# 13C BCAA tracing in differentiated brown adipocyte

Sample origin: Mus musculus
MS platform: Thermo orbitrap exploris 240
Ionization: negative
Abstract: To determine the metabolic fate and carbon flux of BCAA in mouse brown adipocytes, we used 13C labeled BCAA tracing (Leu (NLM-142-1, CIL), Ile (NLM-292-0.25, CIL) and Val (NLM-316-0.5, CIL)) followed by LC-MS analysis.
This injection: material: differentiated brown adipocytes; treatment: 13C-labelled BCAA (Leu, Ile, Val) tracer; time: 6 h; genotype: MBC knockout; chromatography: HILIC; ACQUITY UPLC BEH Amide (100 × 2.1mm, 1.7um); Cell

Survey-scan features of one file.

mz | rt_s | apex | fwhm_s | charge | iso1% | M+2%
99.0088 | 104 | 9.1e4 | 23 | - | - | -
137.9867 | 104 | 8.7e4 | 17 | - | - | -
354.9543 | 104 | 8.2e4 | 7 | - | - | -
74.0248 | 104 | 6.5e4 | 6 | - | - | -
179.0562 | 105 | 2.7e5 | 20 | - | - | -
198.0174 | 105 | 1.2e5 | 9 | - | - | -
257.0781 | 105 | 8.5e4 | 9 | - | - | -
259.9960 | 105 | 6.8e4 | 17 | - | - | -
101.0608 | 106 | 1.2e5 | 14 | - | - | -
254.0518 | 106 | 8.6e4 | 8 | - | - | -
175.0183 | 107 | 5.6e5 | 26 | - | - | -
109.0408 | 107 | 1.4e5 | 19 | - | - | -
125.0608 | 107 | 7.7e4 | 13 | - | - | -
163.0183 | 110 | 2.3e5 | 17 | - | - | -
91.0585 | 110 | 2.1e5 | 10 | - | - | -
211.0362 | 110 | 9.7e4 | 18 | - | - | -
149.0608 | 110 | 9.6e4 | 16 | - | - | -
191.0563 | 110 | 6.8e4 | 10 | - | - | -
165.0768 | 111 | 7.1e4 | 9 | - | - | -
179.0350 | 112 | 1.8e5 | 5 | - | - | -
278.1247 | 112 | 1.4e5 | 12 | - | - | -
306.1561 | 112 | 1.3e5 | 13 | 1 | 18 | -
298.0783 | 112 | 6.8e4 | 13 | - | - | -
217.0031 | 114 | 2.5e5 | 18 | - | - | -
247.0589 | 115 | 9.9e4 | 13 | - | - | -
143.9915 | 116 | 3.3e5 | 17 | - | - | -
203.0326 | 116 | 6.3e4 | 15 | - | - | -
304.0789 | 116 | 9.4e5 | 7 | 1 | 12 | -
240.0362 | 116 | 2.4e5 | 17 | - | - | -
309.1558 | 116 | 6.7e4 | 12 | - | - | -
312.0939 | 116 | 6.4e4 | 11 | - | - | -
232.9247 | 117 | 8.3e5 | 2 | - | - | -
270.0833 | 117 | 3.0e5 | 7 | - | - | -
359.0776 | 117 | 2.5e5 | 8 | - | - | -
92.9280 | 117 | 8.5e4 | 21 | - | - | -
401.2404 | 117 | 6.2e4 | 8 | - | - | -
165.0557 | 118 | 6.2e5 | 45 | 1 | 10 | -
134.0472 | 118 | 4.1e5 | 7 | - | - | -
116.9725 | 118 | 3.1e5 | 14 | - | - | -
169.0273 | 118 | 1.6e5 | 6 | - | - | -
118.9696 | 118 | 8.6e4 | 14 | - | - | -
208.9346 | 118 | 7.3e4 | 6 | - | - | -
332.0593 | 119 | 5.1e5 | 5 | - | - | -
334.0562 | 119 | 1.9e5 | 5 | - | - | -
257.0799 | 119 | 1.6e5 | 6 | - | - | -
249.0982 | 119 | 1.3e5 | 8 | - | - | -
285.0749 | 119 | 1.1e5 | 6 | - | - | -
184.0382 | 119 | 1.1e5 | 8 | - | - | -
237.0982 | 119 | 1.0e5 | 12 | - | - | -
251.1138 | 119 | 8.4e4 | 8 | - | - | -
292.9461 | 120 | 7.9e5 | 20 | - | - | -
183.1027 | 120 | 6.9e5 | 4 | - | - | -
161.0026 | 120 | 6.5e5 | 15 | - | - | -
296.0825 | 120 | 5.5e5 | 8 | 1 | 14 | -
171.1027 | 120 | 5.1e5 | 23 | - | - | -
177.0769 | 120 | 5.1e5 | 7 | - | - | -
228.9842 | 120 | 4.5e5 | 16 | - | - | -
270.9949 | 120 | 4.4e5 | 5 | - | - | -
256.9614 | 120 | 4.4e5 | 5 | - | - | -
309.1194 | 120 | 3.9e5 | 9 | 1 | 13 | -
374.8943 | 120 | 3.9e5 | 15 | 1 | 20 | 14
233.9244 | 120 | 3.4e5 | 18 | - | - | -
310.9023 | 120 | 3.3e5 | 21 | - | - | -
151.0562 | 120 | 2.8e5 | 8 | - | - | -
336.9645 | 120 | 2.8e5 | 16 | - | - | -
314.9846 | 120 | 2.4e5 | 17 | - | - | -
234.9215 | 120 | 2.0e5 | 21 | - | - | -
434.8613 | 120 | 1.9e5 | 16 | 1 | 26 | -
187.1341 | 120 | 1.9e5 | 10 | - | - | -
250.9687 | 120 | 1.6e5 | 9 | - | - | -
323.0864 | 120 | 1.2e5 | 4 | - | - | -
434.0265 | 120 | 1.2e5 | 5 | - | - | -
195.0140 | 120 | 1.2e5 | 6 | - | - | -
268.9792 | 120 | 1.2e5 | 16 | - | - | -
201.1133 | 120 | 1.1e5 | 16 | - | - | -
181.0871 | 120 | 1.1e5 | 8 | - | - | -
262.0934 | 120 | 1.1e5 | 10 | - | - | -
287.2230 | 120 | 9.6e4 | 9 | - | - | -
169.0870 | 120 | 9.4e4 | 9 | - | - | -
311.9018 | 120 | 8.8e4 | 11 | - | - | -
339.0877 | 120 | 8.3e4 | 6 | - | - | -
199.1339 | 120 | 8.2e4 | 18 | - | - | -
295.1036 | 120 | 8.2e4 | 7 | - | - | -
207.0817 | 120 | 8.0e4 | 6 | - | - | -
207.1029 | 120 | 7.7e4 | 4 | - | - | -
143.1079 | 120 | 7.1e4 | 3 | - | - | -
278.9976 | 120 | 6.6e4 | 20 | - | - | -
213.1498 | 120 | 6.6e4 | 19 | - | - | -
272.9914 | 120 | 6.1e4 | 5 | - | - | -
196.9944 | 121 | 7.8e5 | 15 | - | - | -
173.9575 | 121 | 7.7e5 | 15 | 1 | 16 | -
154.9906 | 121 | 6.5e5 | 12 | 1 | 12 | 58
242.1763 | 121 | 6.5e5 | 7 | 1 | 12 | -
174.9548 | 121 | 5.5e5 | 15 | - | - | -
164.0353 | 121 | 5.3e5 | 14 | - | - | -
151.0645 | 121 | 4.2e5 | 20 | - | - | -
193.0175 | 121 | 3.6e5 | 13 | - | - | -
330.9020 | 121 | 2.0e5 | 16 | - | - | -
159.0662 | 121 | 1.8e5 | 13 | - | - | -
315.9273 | 121 | 1.7e5 | 15 | - | - | -
211.9732 | 121 | 1.7e5 | 17 | - | - | -
474.1301 | 121 | 1.6e5 | 5 | - | - | -
374.9486 | 121 | 1.6e5 | 17 | - | - | -
213.0883 | 121 | 1.6e5 | 7 | - | - | -
239.0231 | 121 | 1.5e5 | 9 | - | - | -
392.9049 | 121 | 1.5e5 | 16 | - | - | -
237.0073 | 121 | 1.5e5 | 15 | - | - | -
146.0248 | 121 | 1.4e5 | 18 | - | - | -
206.0207 | 121 | 1.3e5 | 32 | - | - | -
150.0562 | 121 | 1.3e5 | 13 | - | - | -
162.0197 | 121 | 1.3e5 | 14 | - | - | -
316.9251 | 121 | 1.2e5 | 15 | - | - | -
275.0861 | 121 | 1.1e5 | 15 | - | - | -
234.9760 | 121 | 1.0e5 | 15 | - | - | -
305.1721 | 121 | 9.4e4 | 21 | - | - | -
277.0738 | 121 | 8.8e4 | 16 | - | - | -
291.0545 | 121 | 8.3e4 | 4 | - | - | -
197.9939 | 121 | 8.3e4 | 14 | - | - | -
257.0156 | 121 | 8.3e4 | 14 | - | - | -
203.0563 | 121 | 8.2e4 | 10 | - | - | -
245.1396 | 121 | 8.1e4 | 11 | - | - | -
342.0873 | 121 | 8.0e4 | 6 | - | - | -
218.9966 | 121 | 7.6e4 | 15 | - | - | -
235.0645 | 121 | 7.2e4 | 3 | - | - | -
296.9741 | 121 | 6.7e4 | 15 | - | - | -
265.0931 | 121 | 6.3e4 | 7 | - | - | -
325.1143 | 121 | 6.3e4 | 8 | - | - | -
237.0617 | 122 | 7.6e5 | 19 | 1 | 8 | -
221.0667 | 122 | 5.7e5 | 11 | 1 | 10 | -
117.0194 | 122 | 4.2e5 | 29 | - | - | -
355.0878 | 122 | 3.5e5 | 13 | - | - | -
175.0248 | 122 | 3.3e5 | 16 | - | - | -
117.0365 | 122 | 2.4e5 | 11 | - | - | -
80.9168 | 122 | 2.4e5 | 9 | - | - | -
78.9188 | 122 | 2.2e5 | 9 | - | - | -
270.9351 | 122 | 2.2e5 | 15 | - | - | -
297.1532 | 122 | 2.1e5 | 5 | - | - | -
249.1133 | 122 | 1.9e5 | 6 | - | - | -
159.1027 | 122 | 1.8e5 | 18 | - | - | -
434.2660 | 122 | 1.6e5 | 3 | - | - | -
339.1995 | 122 | 1.6e5 | 12 | - | - | -
209.0836 | 122 | 1.6e5 | 10 | - | - | -
223.0825 | 122 | 1.4e5 | 7 | - | - | -
156.0014 | 122 | 1.4e5 | 30 | - | - | -
474.8541 | 122 | 1.4e5 | 13 | - | - | -
216.1065 | 122 | 1.2e5 | 13 | - | - | -
340.1067 | 122 | 1.1e5 | 4 | - | - | -
277.0136 | 122 | 1.1e5 | 17 | - | - | -
136.9913 | 122 | 1.0e5 | 18 | - | - | -
162.0772 | 122 | 9.5e4 | 14 | - | - | -
195.0412 | 122 | 9.1e4 | 18 | - | - | -
256.9575 | 122 | 9.0e4 | 15 | - | - | -
370.8687 | 122 | 7.7e4 | 6 | - | - | -
202.0939 | 122 | 7.4e4 | 18 | - | - | -
294.9428 | 122 | 7.3e4 | 9 | - | - | -
287.0888 | 122 | 7.2e4 | 6 | - | - | -
134.9932 | 122 | 6.8e4 | 9 | - | - | -
276.0297 | 122 | 5.5e5 | 28 | - | - | -
85.0295 | 122 | 5.0e5 | 28 | - | - | -
325.1846 | 122 | 4.3e5 | 5 | 1 | 23 | 18
151.0571 | 122 | 3.9e5 | 7 | - | - | -
311.1689 | 122 | 3.7e5 | 8 | - | - | -
281.2488 | 122 | 2.9e5 | 16 | - | - | -
259.9995 | 122 | 2.5e5 | 12 | - | - | -
267.0908 | 122 | 2.5e5 | 19 | - | - | -
230.0243 | 122 | 1.9e5 | 32 | - | - | -
199.9782 | 122 | 1.6e5 | 13 | - | - | -
215.0231 | 122 | 1.5e5 | 8 | - | - | -
370.9537 | 122 | 1.2e5 | 11 | - | - | -
179.0714 | 122 | 9.3e4 | 14 | - | - | -
157.0506 | 122 | 9.0e4 | 16 | - | - | -
103.0312 | 122 | 8.8e4 | 19 | - | - | -
265.1481 | 122 | 8.2e4 | 23 | - | - | -
556.8573 | 122 | 8.0e4 | 9 | - | - | -
222.0983 | 122 | 7.8e4 | 13 | - | - | -
145.0143 | 122 | 7.7e4 | 20 | - | - | -
309.1711 | 122 | 7.6e4 | 15 | - | - | -
327.0213 | 122 | 6.5e4 | 9 | - | - | -
293.1761 | 123 | 6.7e5 | 15 | 1 | 16 | -
396.9307 | 123 | 3.9e5 | 14 | 1 | 18 | -
281.1244 | 123 | 3.8e5 | 11 | 1 | 13 | -
148.0405 | 123 | 3.3e5 | 14 | - | - | -
253.0208 | 123 | 2.6e5 | 14 | - | - | -
208.0827 | 123 | 2.3e5 | 15 | - | - | -
412.9047 | 123 | 1.8e5 | 14 | - | - | -
144.0303 | 123 | 1.3e5 | 17 | - | - | -
233.9788 | 123 | 1.2e5 | 15 | - | - | -
161.0357 | 123 | 1.1e5 | 14 | - | - | -
348.2833 | 123 | 8.9e4 | 12 | - | - | -
156.9442 | 123 | 8.9e4 | 15 | - | - | -
225.0153 | 123 | 8.7e4 | 35 | - | - | -
202.0618 | 123 | 8.2e4 | 17 | - | - | -
334.9025 | 123 | 7.7e4 | 3 | - | - | -
233.0668 | 123 | 7.7e4 | 9 | - | - | -
253.2174 | 123 | 7.3e4 | 20 | - | - | -
199.0978 | 123 | 7.0e4 | 12 | - | - | -
160.0251 | 123 | 6.7e4 | 19 | - | - | -
116.0401 | 123 | 6.4e4 | 6 | - | - | -
192.0767 | 124 | 9.0e5 | 10 | 1 | 19 | -
178.0510 | 124 | 2.9e5 | 9 | - | - | -
